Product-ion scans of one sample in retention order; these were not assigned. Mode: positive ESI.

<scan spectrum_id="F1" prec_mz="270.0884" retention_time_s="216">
<mz>149.004 121.012 181.032 270.089 181.024 164.070 70.068 56.968 91.053 150.013 151.072</mz>
<h>999 697 179 153 54 51 44 40 38 32 24</h>
</scan>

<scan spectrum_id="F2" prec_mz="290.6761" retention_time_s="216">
<mz>70.068 110.072 130.067 156.075 86.097 83.057 93.046 257.124 83.046 71.072</mz>
<h>999 679 443 405 180 177 125 104 59 55</h>
</scan>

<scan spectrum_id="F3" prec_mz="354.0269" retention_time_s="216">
<mz>166.088 208.004 189.993 161.093 253.120 107.050 246.028 264.040 74.064 120.078 236.003 174.020 162.987 262.020 164.989 116.068 180.960 234.028 79.056 205.990 190.007 189.087 176.963 176.974 98.058 144.082 136.076 72.941 120.083 55.934 169.987 81.965</mz>
<h>999 714 623 601 582 490 473 420 408 401 397 341 302 279 277 232 232 198 191 185 178 178 172 172 171 155 126 110 71 64 56 39</h>
</scan>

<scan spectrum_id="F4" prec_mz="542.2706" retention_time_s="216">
<mz>458.224 358.218 249.162 488.239 198.114 357.214 279.169 216.118 184.158 295.168 277.155 70.067 445.243 157.099 297.177 396.182 251.168 261.163 211.146 212.153 180.097 186.094 183.147 150.087 470.222 458.245 380.201 359.157 344.173 147.077 136.077 298.184 524.239 185.088 283.136 249.096</mz>
<h>999 719 393 388 381 360 342 342 338 277 244 226 216 211 202 189 174 166 159 149 147 140 139 134 127 125 114 111 109 107 102 101 101 100 99 92</h>
</scan>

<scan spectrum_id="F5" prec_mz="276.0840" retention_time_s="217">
<mz>158.057 113.023 148.910 55.940 72.936</mz>
<h>999 461 264 216 123</h>
</scan>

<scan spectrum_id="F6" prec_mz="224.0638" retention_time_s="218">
<mz>208.032 192.005 163.979 164.976 119.002 207.028 190.999 190.024 165.992 161.953 136.937 120.001 103.054 176.981 75.028 73.048 91.051 134.014 74.052 124.995 116.006</mz>
<h>999 792 142 111 81 71 68 68 64 63 58 54 50 49 48 47 47 43 42 41 27</h>
</scan>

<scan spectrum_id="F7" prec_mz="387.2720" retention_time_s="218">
<mz>387.273 274.184 175.118 72.083 271.172 70.067 257.165 256.178 370.259 197.125 142.102 136.069 271.188 86.096 120.079 158.091 239.145</mz>
<h>999 401 176 93 91 69 63 50 45 33 28 27 26 22 17 15 12</h>
</scan>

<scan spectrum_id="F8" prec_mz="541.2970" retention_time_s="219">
<mz>541.292 357.213 183.148 211.143 147.074 395.230 167.080 70.067 444.255 185.093 339.200 444.242 130.049 157.096 260.165 523.272 264.138 377.207 260.151 367.232 444.217 195.071 236.134 409.115 308.154 298.164 454.227 454.254 280.160</mz>
<h>999 501 167 154 150 148 105 81 78 74 69 56 42 41 40 36 30 30 30 28 22 22 19 17 16 16 13 13 10</h>
</scan>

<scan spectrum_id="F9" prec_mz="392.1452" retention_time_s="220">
<mz>120.080 149.022 150.026 166.055 103.056 199.187 374.127 217.099 346.135 86.103 93.064 228.068 215.147 346.154 136.042 74.024 279.134 122.029</mz>
<h>999 302 179 106 105 81 76 67 56 51 38 37 36 34 28 26 20 20</h>
</scan>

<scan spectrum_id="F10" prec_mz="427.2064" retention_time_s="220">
<mz>343.166 391.191 264.118 198.092 409.201 120.082 202.082 297.156 373.179 144.081 91.052 265.143 216.106 171.080 309.150 168.078 198.111 154.081 228.102 220.142 153.065 152.105 143.090 131.044 230.117 213.136 198.081 189.067 391.226 343.188 297.179 130.067 239.115 105.077 103.059 96.045</mz>
<h>999 561 289 214 185 166 151 140 137 116 107 99 75 73 71 66 64 63 61 60 50 50 49 46 46 44 43 42 40 38 35 35 31 31 31 30</h>
</scan>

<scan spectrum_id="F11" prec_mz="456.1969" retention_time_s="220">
<mz>372.156 179.081 207.075 402.161 315.136 227.099 219.078 384.164 209.094 301.124 138.053 237.091 166.085 120.081 136.039 85.042 255.093 420.191 191.082 156.068 166.051 170.084 269.122 174.074 225.098 163.086 199.107 108.044 184.059 438.201 81.037 438.172 144.065 375.158 354.156 345.133</mz>
<h>999 478 359 292 267 242 226 222 185 175 148 147 142 110 103 97 88 88 76 69 65 59 58 53 53 51 50 47 41 37 34 32 30 29 28 28</h>
</scan>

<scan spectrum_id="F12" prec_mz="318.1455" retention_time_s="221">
<mz>158.098 143.073 168.082 144.082 184.071 130.068 128.060 196.079 156.079 167.072 170.097 142.069 127.057 140.049 85.043 185.101 225.102 116.038 301.131 169.084 300.108 243.129 301.106 69.076 185.109 167.062 71.070 211.082 86.103 117.067 70.029 154.066 136.034 300.126 72.081 70.067</mz>
<h>999 566 549 280 211 210 192 178 177 137 129 118 112 100 98 87 85 76 74 74 74 66 61 59 58 55 48 41 39 38 36 35 33 25 24 24</h>
</scan>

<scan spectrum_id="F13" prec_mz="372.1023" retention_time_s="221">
<mz>267.998 356.071 251.970 266.993 73.049 216.146 249.986 250.965 282.059 155.079 281.042 74.050 267.015 70.072 248.995 179.086 223.939 301.101 268.981 265.017 101.059 282.041 355.116 215.147 249.016 222.931 178.092 266.011 193.975 179.966 156.081 327.090 129.049 281.073 273.168 215.135</mz>
<h>999 605 509 296 263 170 170 169 139 108 104 103 101 79 78 77 74 72 68 67 66 62 62 54 52 49 44 40 34 33 31 30 28 28 27 24</h>
</scan>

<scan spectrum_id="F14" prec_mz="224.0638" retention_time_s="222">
<mz>208.033 192.002 165.985 161.957 190.020 133.008 190.995 210.013 207.036 163.971 73.047 162.933 160.954 56.966 77.041 133.992 119.995 118.996 206.040 176.977 149.024 120.004 120.044 120.079</mz>
<h>999 670 172 97 92 88 79 69 69 49 41 37 36 36 34 33 31 31 27 25 23 21 21 21</h>
</scan>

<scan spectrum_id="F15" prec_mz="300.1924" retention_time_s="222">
<mz>70.067 229.156 141.103 300.190 157.136 116.074 284.064 201.107 72.084 144.100 86.100 169.099 234.051 113.108 249.990 56.969 169.090 84.051 84.080 72.078 252.990 229.180 55.937</mz>
<h>999 889 231 163 151 137 136 133 131 129 118 96 82 43 42 41 35 25 25 23 21 20 20</h>
</scan>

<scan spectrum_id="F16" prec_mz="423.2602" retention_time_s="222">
<mz>213.122 310.176 70.067 211.140 183.150 126.055 98.061 195.110 86.099 116.074 183.130 69.073 309.138</mz>
<h>999 972 540 530 454 235 163 136 97 97 61 50 26</h>
</scan>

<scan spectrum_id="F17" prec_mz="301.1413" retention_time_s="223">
<mz>301.141 230.160 70.070 145.006 139.976 158.115 86.101 245.086 168.069 142.094 71.066</mz>
<h>999 315 268 193 151 121 119 50 41 38 27</h>
</scan>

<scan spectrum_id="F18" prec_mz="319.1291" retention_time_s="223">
<mz>182.083 211.086 319.130 301.117 195.093 241.098 247.086 154.063 181.075 183.093 209.074 283.115 223.083 206.086 167.059 265.094 219.091 197.073 140.047 168.077 209.104 193.078 198.087 142.066 155.076 115.051 169.082 255.125 207.091 237.107 221.076 127.053 210.079</mz>
<h>999 850 400 337 252 201 168 150 148 125 105 84 81 76 74 71 63 59 52 47 44 40 30 27 26 26 26 24 24 23 22 20 20</h>
</scan>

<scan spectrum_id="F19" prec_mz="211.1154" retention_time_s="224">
<mz>211.118 96.046 97.050 78.033 70.075 73.027 69.055 79.037 70.070 114.096</mz>
<h>999 645 549 116 74 56 55 39 37 23</h>
</scan>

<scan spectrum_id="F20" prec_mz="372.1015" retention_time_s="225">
<mz>267.999 356.069 251.967 266.999 73.049 282.050 266.026 249.985 248.991 250.978 74.048 178.958 285.999 355.072 147.068 281.043 253.949 129.058 208.091 356.091 282.069 222.928 111.045 190.995 266.978 251.089 169.131 150.044 133.009 223.932 269.978 206.990</mz>
<h>999 790 724 512 338 289 232 189 189 166 142 140 114 113 109 100 95 93 86 85 75 67 63 62 49 47 39 37 34 34 25 22</h>
</scan>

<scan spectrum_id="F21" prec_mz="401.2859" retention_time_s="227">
<mz>401.290 384.264 288.201 225.172 70.067 183.151 98.062 253.166 112.088 245.185 271.171 86.099 115.092 225.159 208.144 202.079 271.185 281.146 239.142 60.062</mz>
<h>999 404 338 320 234 120 117 105 101 92 73 55 47 44 42 42 36 25 23 11</h>
</scan>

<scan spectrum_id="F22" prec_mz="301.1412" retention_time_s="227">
<mz>176.999 70.064 230.158 142.112 230.146 70.071 84.048 141.101 142.105</mz>
<h>999 936 712 671 570 550 517 446 224</h>
</scan>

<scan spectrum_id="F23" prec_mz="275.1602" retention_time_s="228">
<mz>158.080 72.083 84.047 176.090 102.055 55.056 56.054 130.046 156.984 201.128 131.028 57.060 72.943</mz>
<h>999 615 567 559 168 134 118 52 45 38 31 27 23</h>
</scan>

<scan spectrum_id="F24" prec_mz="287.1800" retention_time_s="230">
<mz>70.068 142.124 71.073 128.088 116.069 71.069 143.119 181.063 155.084 144.104 127.093 144.128 69.039 86.098 75.060 144.094 71.048 230.154 188.032 130.087</mz>
<h>999 536 368 303 287 145 128 115 107 103 97 77 71 60 56 51 36 33 29 24</h>
</scan>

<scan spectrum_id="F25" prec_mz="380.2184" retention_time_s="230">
<mz>72.083 171.149 199.143 136.076 182.080 281.147 55.057 165.053 123.044 147.045 119.048</mz>
<h>999 882 345 182 169 165 122 117 34 34 30</h>
</scan>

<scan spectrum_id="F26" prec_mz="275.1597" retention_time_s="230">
<mz>158.080 176.090 72.084 84.045 55.057 102.057 275.158 57.059 130.086 56.055 183.035 130.998 72.943 165.013 69.036</mz>
<h>999 685 664 582 164 155 72 63 45 39 35 30 23 22 22</h>
</scan>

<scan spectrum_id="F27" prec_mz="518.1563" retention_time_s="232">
<mz>310.174 213.115 281.072 209.096 159.005 281.087 181.093 286.191 260.014 232.043 235.066 230.022 202.022 70.068 268.170 194.124 154.075 202.030 136.075 126.051</mz>
<h>999 425 420 348 255 255 239 171 163 154 116 115 108 85 83 71 63 54 30 28</h>
</scan>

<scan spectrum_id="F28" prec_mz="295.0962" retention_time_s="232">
<mz>121.084 120.084 167.086 224.105 159.022 98.977 178.105 197.125 54.993 103.056 166.088 167.095 101.069 207.033 199.028 98.061 247.098 235.067 104.060 177.039 166.094 71.953 203.116 118.064 86.100</mz>
<h>999 839 502 403 390 348 287 245 219 191 173 156 149 116 114 107 85 82 82 72 69 46 38 29 25</h>
</scan>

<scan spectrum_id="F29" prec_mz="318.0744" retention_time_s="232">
<mz>114.948 173.963 185.999 72.938 182.081 158.945 243.048 142.980 142.954 173.953 212.093 154.075 240.087 183.088 132.960 116.919 170.983 300.155 158.931 128.962 197.125 70.960 158.000 144.101 129.972 187.009 181.051 169.078 72.080 159.011 131.945 102.945 199.060</mz>
<h>999 474 452 348 211 172 152 152 140 129 128 121 121 119 112 105 102 101 98 89 82 74 74 70 67 53 52 51 50 49 45 40 28</h>
</scan>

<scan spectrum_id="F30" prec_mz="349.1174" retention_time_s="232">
<mz>217.039 98.976 171.029 91.057 84.961 235.058 144.984 157.017 197.133 331.128 180.086 138.057 154.069 120.084 181.073 180.072 331.107 84.045 184.083 169.082 254.101 170.062 158.083</mz>
<h>999 574 253 108 104 99 97 91 90 88 86 85 80 79 65 65 59 44 44 42 26 21 20</h>
</scan>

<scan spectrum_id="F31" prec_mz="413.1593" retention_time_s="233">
<mz>217.039 98.976 281.086 171.032 84.961 144.983 157.016 217.024 281.065 253.069 295.085 72.088 280.156 120.078 298.178 70.065 235.061 235.074 205.062</mz>
<h>999 991 688 504 442 241 201 138 134 127 92 91 89 59 46 45 41 41 38</h>
</scan>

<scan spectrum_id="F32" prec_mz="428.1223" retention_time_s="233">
<mz>268.013 344.172 310.063 269.057 184.003 253.059 356.058 185.996 356.072 267.000 153.989 410.148 311.072 428.124 410.197 142.973 170.977 239.009 128.994 208.998 197.135 197.097 70.071 410.209 100.931 344.154 121.086 250.042 57.041 224.992 86.096 159.949 156.984 140.018 392.175 84.041</mz>
<h>999 401 381 319 313 298 286 275 259 165 134 131 102 90 88 86 75 67 66 63 61 61 60 58 58 54 48 46 44 43 40 36 36 34 29 26</h>
</scan>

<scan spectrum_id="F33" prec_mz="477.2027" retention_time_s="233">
<mz>281.085 235.074 477.210 459.198 84.962 221.959 382.139 263.139 258.155 253.071 86.095 311.066 70.072</mz>
<h>999 632 461 396 210 170 167 138 137 136 106 100 24</h>
</scan>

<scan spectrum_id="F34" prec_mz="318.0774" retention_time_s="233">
<mz>114.946 212.092 173.953 144.096 72.082 197.128 72.939 147.075 144.111 142.958 142.977 300.118 55.942 84.046 70.958 173.970 124.965 70.065</mz>
<h>999 679 492 391 336 327 239 226 224 223 223 161 105 85 78 61 52 39</h>
</scan>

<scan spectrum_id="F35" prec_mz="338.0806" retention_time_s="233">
<mz>253.063 297.052 208.999 125.070 269.058 135.988 241.125 297.080 153.993 308.156 125.992 251.051 195.012 126.003 283.028 154.129 240.988 239.979 123.983 181.003 153.068 283.046 68.048 120.080 235.015 221.045</mz>
<h>999 482 262 86 58 57 55 54 52 49 47 45 39 35 35 35 33 33 31 28 26 24 23 23 22 21</h>
</scan>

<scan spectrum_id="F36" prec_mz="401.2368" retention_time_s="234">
<mz>185.091 401.236 70.068 157.103 72.083 169.136 284.163 197.132 201.117 157.095 133.000 221.040 197.026 383.145 156.084 314.213 171.144 229.153 372.231 217.169 197.114</mz>
<h>999 863 450 450 427 327 303 302 204 180 166 160 151 141 135 127 94 82 69 53 50</h>
</scan>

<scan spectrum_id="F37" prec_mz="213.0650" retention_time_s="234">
<mz>140.049 195.057 167.062 166.050 121.027 167.054 113.038 98.978 63.024</mz>
<h>999 376 192 120 77 54 50 37 30</h>
</scan>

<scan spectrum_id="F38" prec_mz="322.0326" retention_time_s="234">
<mz>159.013 281.083 202.031 235.074 253.089 281.064 84.960 72.938 115.953 232.037 146.973 56.968 55.934 112.966 70.954 55.940</mz>
<h>999 960 904 683 455 267 161 136 103 97 77 72 71 68 27 24</h>
</scan>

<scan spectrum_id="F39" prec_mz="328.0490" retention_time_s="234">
<mz>287.026 185.165 86.094 187.960 70.068 72.081 159.962 116.074 136.080 173.026 195.075 128.055 77.041 244.025 153.061</mz>
<h>999 643 462 325 241 157 133 128 123 104 74 60 46 41 33</h>
</scan>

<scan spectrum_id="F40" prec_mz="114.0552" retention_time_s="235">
<mz>72.937 55.936 73.051 69.071</mz>
<h>999 412 261 40</h>
</scan>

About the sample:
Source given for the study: vinegar
Acquired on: Agilent 5977B,  TripleTOF5600
Material: commercial vinegar
Dataset: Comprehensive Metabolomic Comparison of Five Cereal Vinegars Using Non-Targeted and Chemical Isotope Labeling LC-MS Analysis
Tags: GC-MS, LC-MS
Repository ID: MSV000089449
